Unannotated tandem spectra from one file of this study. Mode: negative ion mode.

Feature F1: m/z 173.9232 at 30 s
173.9237 100
171.9292 4

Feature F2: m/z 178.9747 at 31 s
178.9747 100

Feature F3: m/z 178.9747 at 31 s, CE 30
178.9743 16
150.9511 86
134.9850 100
122.9560 22
96.8599 6
90.9955 39
73.0644 5

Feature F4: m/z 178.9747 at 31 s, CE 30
178.9745 20
134.9850 100
90.9954 37

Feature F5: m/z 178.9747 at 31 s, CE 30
178.9744 18
134.9850 100
90.9955 38

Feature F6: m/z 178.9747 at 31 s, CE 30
178.9749 20
134.9851 100
90.9954 40

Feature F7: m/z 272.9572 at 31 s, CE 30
158.9755 100
130.9804 54
96.8630 11
72.7241 8

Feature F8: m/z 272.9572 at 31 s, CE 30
158.9756 100
130.9808 71
96.8630 10

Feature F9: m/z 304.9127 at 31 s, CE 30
304.9130 7
174.9529 100
146.9583 77
118.9633 4
96.8594 4

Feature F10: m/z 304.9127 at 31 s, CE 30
304.9119 7
174.9529 100
146.9582 70

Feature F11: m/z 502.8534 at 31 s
272.9572 11
178.9747 4
174.9538 100

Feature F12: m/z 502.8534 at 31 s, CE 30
174.9534 49
96.8579 100
72.2455 51

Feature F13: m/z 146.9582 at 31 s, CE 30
118.9634 55
102.9458 100
87.9225 52

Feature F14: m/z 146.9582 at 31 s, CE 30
118.9631 100

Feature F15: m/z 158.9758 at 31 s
158.9758 100
146.9582 16

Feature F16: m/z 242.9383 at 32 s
242.9382 100

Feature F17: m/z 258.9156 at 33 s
258.9157 100
244.9354 10
243.9384 7
242.9382 67

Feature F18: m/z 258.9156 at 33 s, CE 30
174.9529 99
146.9582 100
118.9633 10
96.8644 4
96.8576 7

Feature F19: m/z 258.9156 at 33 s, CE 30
174.9533 100
146.9582 91
96.8595 40

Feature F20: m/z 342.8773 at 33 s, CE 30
174.9525 100
146.9582 48

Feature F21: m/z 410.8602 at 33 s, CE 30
158.9749 100
130.9806 48

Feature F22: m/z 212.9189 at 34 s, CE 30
128.9563 100
96.8572 21
72.5588 19

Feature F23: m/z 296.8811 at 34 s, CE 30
128.9564 100
96.8634 16
96.8567 14
72.4849 22

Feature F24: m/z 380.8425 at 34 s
380.8427 17
298.8789 6
296.8811 34
212.9189 12
128.9570 100

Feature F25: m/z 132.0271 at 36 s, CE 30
132.0272 23
115.0007 28
88.0377 100
71.0116 16

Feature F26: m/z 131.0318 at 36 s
131.0318 100
128.0321 15

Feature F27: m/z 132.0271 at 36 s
132.0271 100
128.0321 24

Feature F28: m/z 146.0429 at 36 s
146.0429 27
144.0353 4
143.0322 100
135.0269 31
132.0271 14
131.0318 22
128.0321 3

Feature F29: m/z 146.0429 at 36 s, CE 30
146.0418 12
128.0322 40
102.0533 100

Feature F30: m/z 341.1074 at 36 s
341.1074 22
217.0279 31
216.0338 5
215.0309 100
165.0372 4
161.0424 7
149.0424 5
135.0269 10

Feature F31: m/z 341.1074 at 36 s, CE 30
341.1085 100
89.0217 68

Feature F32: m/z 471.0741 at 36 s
471.0745 16
180.0559 4
179.0539 100
164.9243 7
161.0428 15
146.0429 4
145.0589 5
143.0322 16
135.0269 5
131.0318 4

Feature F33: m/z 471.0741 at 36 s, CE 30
341.1059 73
128.9562 100

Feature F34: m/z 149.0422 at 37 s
149.0424 48
142.9957 70
135.0269 100
133.0224 5
132.0273 13
131.0318 16
128.0320 3

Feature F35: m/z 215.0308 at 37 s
215.0309 100
165.0372 4
161.0424 7
149.0426 1
146.0429 3
135.0269 10
133.0224 1
132.0273 1
131.0318 2

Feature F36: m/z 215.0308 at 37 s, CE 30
96.8583 100
72.5608 73

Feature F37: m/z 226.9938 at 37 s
226.9943 100
219.0123 28
174.0085 2
173.0060 42
143.9989 3
142.9957 71

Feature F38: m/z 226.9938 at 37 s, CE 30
226.9944 7
173.0058 28
142.9956 16
129.0164 21
112.9851 100
111.0059 46
99.0059 71
85.0270 17
83.0112 11
71.0115 18
57.0324 15

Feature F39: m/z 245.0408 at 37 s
217.0279 31
216.0338 5
215.0309 100
165.0372 4
161.0424 7
149.0424 5
135.0269 10

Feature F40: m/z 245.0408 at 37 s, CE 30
245.0412 74
152.9924 100
119.0322 61
101.0216 85
89.0218 40
59.0118 50

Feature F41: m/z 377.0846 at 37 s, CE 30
377.0852 100
341.1078 65
96.8590 63

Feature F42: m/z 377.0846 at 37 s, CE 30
377.0825 100
341.1077 98

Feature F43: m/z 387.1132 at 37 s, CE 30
341.1078 100
96.8577 49

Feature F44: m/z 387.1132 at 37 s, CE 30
341.1078 100
59.0115 43

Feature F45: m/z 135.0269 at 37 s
135.0269 100
133.0283 2
133.0224 5
132.0273 13
131.0318 16
128.0320 3

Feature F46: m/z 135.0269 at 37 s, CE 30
135.0270 22
75.0062 100
72.9908 13
71.0116 10
59.0117 12

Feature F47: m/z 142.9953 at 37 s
142.9957 100

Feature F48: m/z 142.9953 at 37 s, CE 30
142.9963 100
85.0268 66
71.0116 63

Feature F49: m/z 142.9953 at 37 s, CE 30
142.9964 100
71.0115 84

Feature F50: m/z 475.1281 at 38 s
304.9905 7
134.0147 4
133.0121 100

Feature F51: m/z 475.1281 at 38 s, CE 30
133.0113 100
115.0011 21

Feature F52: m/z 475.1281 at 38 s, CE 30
133.0114 100
115.0004 28

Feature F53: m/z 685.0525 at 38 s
685.0541 100

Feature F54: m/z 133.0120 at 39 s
133.0121 100

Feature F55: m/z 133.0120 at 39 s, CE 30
133.0114 16
115.0010 100
89.0217 6
72.9907 11
71.0116 70

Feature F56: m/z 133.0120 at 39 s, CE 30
133.0113 16
115.0007 100
89.0216 8
72.9906 11
71.0115 64

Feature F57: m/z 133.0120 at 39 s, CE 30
133.0114 16
115.0009 100
89.0216 6
72.9908 13
71.0115 66

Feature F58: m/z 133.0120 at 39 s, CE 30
133.0114 15
115.0009 100
89.0217 5
72.9905 13
71.0115 63

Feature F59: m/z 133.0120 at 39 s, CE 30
133.0115 23
115.0009 100
89.0221 6
72.9907 11
71.0115 70

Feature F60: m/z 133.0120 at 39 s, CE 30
133.0113 15
115.0009 100
89.0218 6
72.9907 11
71.0115 60
